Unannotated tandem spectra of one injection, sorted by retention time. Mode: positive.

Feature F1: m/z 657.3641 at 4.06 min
657.3665 , 100

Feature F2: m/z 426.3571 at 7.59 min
95.0846 , 6
109.1007 , 10
121.0997 , 4
123.1165 , 6
137.1329 , 6
307.2628 , 100
308.2653 , 20
426.3553 , 15

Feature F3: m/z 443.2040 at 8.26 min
142.9376 , 17
283.2655 , 10
340.3166 , 9
341.3262 , 5
363.2500 , 7
401.1676 , 5
419.1761 , 8
441.2612 , 8
443.2034 , 100

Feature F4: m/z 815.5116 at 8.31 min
487.2302 , 5
815.5121 , 100

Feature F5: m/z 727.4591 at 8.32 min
727.4596 , 100

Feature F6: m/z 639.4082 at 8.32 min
639.4077 , 100

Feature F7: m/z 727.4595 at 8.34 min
641.3550 , 1
727.4584 , 100

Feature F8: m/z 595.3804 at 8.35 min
595.3810 , 100

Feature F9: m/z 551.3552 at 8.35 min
287.1504 , 2
551.3548 , 100

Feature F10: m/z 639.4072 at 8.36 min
553.2963 , 2
639.4075 , 100

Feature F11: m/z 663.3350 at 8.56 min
184.0731 , 9
543.3857 , 5
544.3860 , 4
663.3353 , 100

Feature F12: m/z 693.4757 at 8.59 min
693.4751 , 100

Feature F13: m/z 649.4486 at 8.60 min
649.4477 , 100

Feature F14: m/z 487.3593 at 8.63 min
365.1474 , 9
366.1528 , 6
383.1541 , 14
401.1698 , 9
402.1701 , 4
419.1775 , 9
487.3584 , 100

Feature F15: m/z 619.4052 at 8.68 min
561.3976 , 5
619.4053 , 100

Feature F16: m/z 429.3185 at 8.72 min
311.2943 , 22
312.2989 , 6
313.3015 , 1
324.3276 , 3
429.3182 , 100

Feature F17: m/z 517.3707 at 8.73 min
517.3700 , 100

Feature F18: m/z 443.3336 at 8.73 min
325.3082 , 12
326.3100 , 4
385.2906 , 7
443.3315 , 100

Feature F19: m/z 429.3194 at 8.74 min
309.2815 , 1
311.2939 , 14
312.2989 , 4
313.3004 , 1
324.3260 , 2
429.3194 , 100

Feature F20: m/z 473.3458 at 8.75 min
473.3452 , 100
473.8152 , 5

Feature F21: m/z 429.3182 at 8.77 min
311.2940 , 58
312.2964 , 13
324.3264 , 7
429.3188 , 100

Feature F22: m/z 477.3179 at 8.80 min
127.0363 , 3
162.1018 , 5
163.0863 , 5
163.1253 , 6
177.1013 , 24
178.1103 , 8
191.1178 , 31
206.1408 , 16
337.1677 , 5
409.0193 , 4
437.0546 , 11
474.3513 , 6
477.3171 , 100

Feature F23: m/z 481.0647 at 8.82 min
134.0692 , 5
135.0926 , 4
136.0754 , 4
148.0599 , 3
148.0882 , 5
149.0762 , 2
149.1055 , 5
162.1023 , 23
163.0863 , 15
163.1217 , 6
164.0928 , 3
177.1017 , 69
178.1081 , 17
179.1071 , 3
191.1175 , 100
192.1199 , 17
193.1183 , 4
204.1127 , 4
205.1078 , 9
206.1410 , 24
207.1435 , 6
362.0264 , 3
409.0239 , 6
411.0237 , 8
420.0612 , 3
437.0558 , 12
438.0552 , 3
439.0563 , 15
440.0594 , 4
450.0266 , 2
452.0250 , 5
478.3209 , 12
479.0660 , 12
479.3242 , 6
481.0631 , 20

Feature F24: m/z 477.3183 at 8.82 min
134.0698 , 3
136.0746 , 3
149.1057 , 3
162.1042 , 12
163.0870 , 7
163.1223 , 5
177.1014 , 47
178.1084 , 8
191.1182 , 62
192.1209 , 10
205.1074 , 3
206.1402 , 25
207.1481 , 3
337.1623 , 3
362.0221 , 3
409.0247 , 4
420.0542 , 4
433.1961 , 3
437.0552 , 15
438.0534 , 3
439.0540 , 6
450.0285 , 3
474.3406 , 3
477.3182 , 100

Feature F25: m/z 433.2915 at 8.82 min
293.1339 , 5
311.2944 , 14
312.2966 , 10
433.2921 , 100

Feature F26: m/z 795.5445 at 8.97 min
795.5453 , 100

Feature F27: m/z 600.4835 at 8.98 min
215.1278 , 82
216.1308 , 18
311.2949 , 100
312.2968 , 25
313.3010 , 4
597.8821 , 4
600.4842 , 32

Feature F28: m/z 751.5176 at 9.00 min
385.1856 , 1
751.5179 , 100

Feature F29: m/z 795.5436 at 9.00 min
795.5442 , 100

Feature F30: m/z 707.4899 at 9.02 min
707.4897 , 100

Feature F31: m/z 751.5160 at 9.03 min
751.5152 , 100

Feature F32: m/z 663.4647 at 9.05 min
663.4649 , 100

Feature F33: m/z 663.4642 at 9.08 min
661.4176 , 1
663.4651 , 100

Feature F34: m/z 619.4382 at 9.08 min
619.4391 , 100

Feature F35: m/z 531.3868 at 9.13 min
311.2936 , 3
531.3864 , 100

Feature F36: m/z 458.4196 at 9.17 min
339.3259 , 100
340.3289 , 27
341.3316 , 3
458.4193 , 15

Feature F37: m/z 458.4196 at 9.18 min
339.3257 , 100
340.3290 , 20
341.3282 , 4
458.4212 , 14

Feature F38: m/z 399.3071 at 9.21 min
311.2935 , 10
399.3065 , 100

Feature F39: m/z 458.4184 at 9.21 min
339.3247 , 100
340.3270 , 23
415.1823 , 6
433.1894 , 4
458.4160 , 16

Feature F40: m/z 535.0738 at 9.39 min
146.0600 , 9
160.0741 , 10
161.0727 , 6
174.0844 , 5
175.0513 , 17
176.0942 , 6
177.0646 , 13
177.1001 , 10
178.0846 , 13
186.0894 , 14
187.0867 , 7
190.0971 , 11
201.1096 , 9
203.0804 , 12
203.1173 , 32
204.0896 , 18
205.0970 , 13
216.1121 , 10
217.0955 , 12
217.1311 , 19
218.1024 , 7
218.1374 , 6
219.1121 , 100
220.1166 , 20
231.1357 , 6
232.1069 , 6
245.1278 , 73
246.1310 , 15
260.1509 , 59
261.1541 , 9
415.0422 , 5
491.0593 , 6
492.0378 , 9
493.0581 , 5
494.0357 , 17
532.3844 , 7

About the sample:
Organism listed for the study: Homo sapiens
Instrument: maXis
Material: child mattress dust
Health: no asthma
Data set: Mattress Dust
